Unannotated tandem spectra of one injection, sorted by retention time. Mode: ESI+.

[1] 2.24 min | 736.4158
Product m/z, intensity
89.027, 4
133.059, 7
144.051, 7
166.062, 6
167.031, 4
177.091, 3
281.042, 4
299.050, 5
359.020, 4
374.167, 3
393.196, 3
622.031, 8
644.011, 14
645.019, 4
733.406, 3
733.967, 3
734.456, 3
736.416, 100

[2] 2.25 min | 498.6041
Product m/z, intensity
90.944, 9
133.059, 6
144.050, 6
170.058, 6
176.984, 6
188.077, 7
221.123, 6
251.110, 11
319.100, 6
387.803, 6
413.106, 8
451.093, 7
455.278, 6
469.232, 8
482.255, 6
496.602, 31
496.933, 23
498.601, 100

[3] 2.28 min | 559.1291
Product m/z, intensity
90.944, 3
133.057, 3
207.075, 5
220.924, 3
222.061, 3
223.043, 4
227.025, 3
235.071, 3
361.081, 3
378.025, 3
378.859, 3
499.229, 3
559.129, 100

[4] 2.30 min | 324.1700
Product m/z, intensity
73.029, 4
162.033, 7
164.060, 9
202.067, 25
203.071, 5
204.082, 6
219.070, 3
230.101, 2
234.096, 5
260.113, 21
261.117, 3
292.141, 100
293.144, 15

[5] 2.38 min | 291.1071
Product m/z, intensity
178.064, 39
184.090, 16
197.064, 17
199.067, 14
200.074, 45
201.082, 14
201.119, 18
212.087, 26
213.045, 18
213.085, 22
214.093, 16
227.065, 18
228.073, 62
229.079, 36
229.115, 76
241.080, 45
242.089, 100
257.113, 55

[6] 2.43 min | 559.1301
Product m/z, intensity
140.043, 3
155.055, 3
157.108, 3
220.914, 4
293.092, 5
299.041, 3
311.106, 3
313.116, 3
356.057, 6
357.025, 3
357.056, 4
390.086, 3
392.710, 3
413.114, 3
509.094, 3
557.225, 3
557.288, 7
559.130, 100

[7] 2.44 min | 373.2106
Product m/z, intensity
58.923, 5
161.074, 5
167.003, 5
167.028, 6
233.106, 5
247.918, 18
267.987, 7
268.963, 11
284.996, 7
297.980, 6
298.978, 5
303.007, 6
313.187, 17
331.941, 6
343.159, 6
353.947, 5
357.168, 6
373.211, 100

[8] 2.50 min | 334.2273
Product m/z, intensity
116.041, 4
203.123, 14
204.127, 2
219.156, 100
220.160, 13

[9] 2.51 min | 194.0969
Product m/z, intensity
91.021, 13
107.018, 12
108.051, 7
135.017, 12
135.053, 27
136.049, 39
138.028, 10
139.037, 18
146.036, 10
149.024, 8
151.074, 16
161.059, 8
163.052, 14
164.047, 100
165.051, 8
178.064, 8
179.071, 41
194.097, 13

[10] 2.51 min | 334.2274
Product m/z, intensity
116.042, 3
203.123, 11
219.156, 100
220.160, 16
260.074, 3

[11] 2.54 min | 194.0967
Product m/z, intensity
91.021, 14
107.018, 17
124.012, 11
126.027, 8
135.017, 17
135.053, 36
136.019, 8
136.049, 45
138.029, 9
139.036, 17
147.019, 13
149.022, 9
150.028, 9
151.073, 19
163.050, 13
164.047, 100
179.072, 49
194.095, 12

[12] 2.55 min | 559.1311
Product m/z, intensity
89.025, 5
133.059, 4
144.051, 4
223.045, 7
239.074, 3
253.121, 4
301.113, 3
355.055, 4
396.147, 3
460.191, 3
481.250, 4
494.153, 4
520.194, 4
555.281, 3
556.321, 3
557.236, 4
557.306, 84
559.128, 100

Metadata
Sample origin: Rivulariaceae (cyanobacteria)
Mass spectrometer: maXis
Preparation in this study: Cyanobacteria extracts and SPE fractions; UltiMate 3000 UPLC, Kinetex 1.7 um C18 column (50x2.1 mm), maXis Impact HD Q-TOF, ESI.
Method: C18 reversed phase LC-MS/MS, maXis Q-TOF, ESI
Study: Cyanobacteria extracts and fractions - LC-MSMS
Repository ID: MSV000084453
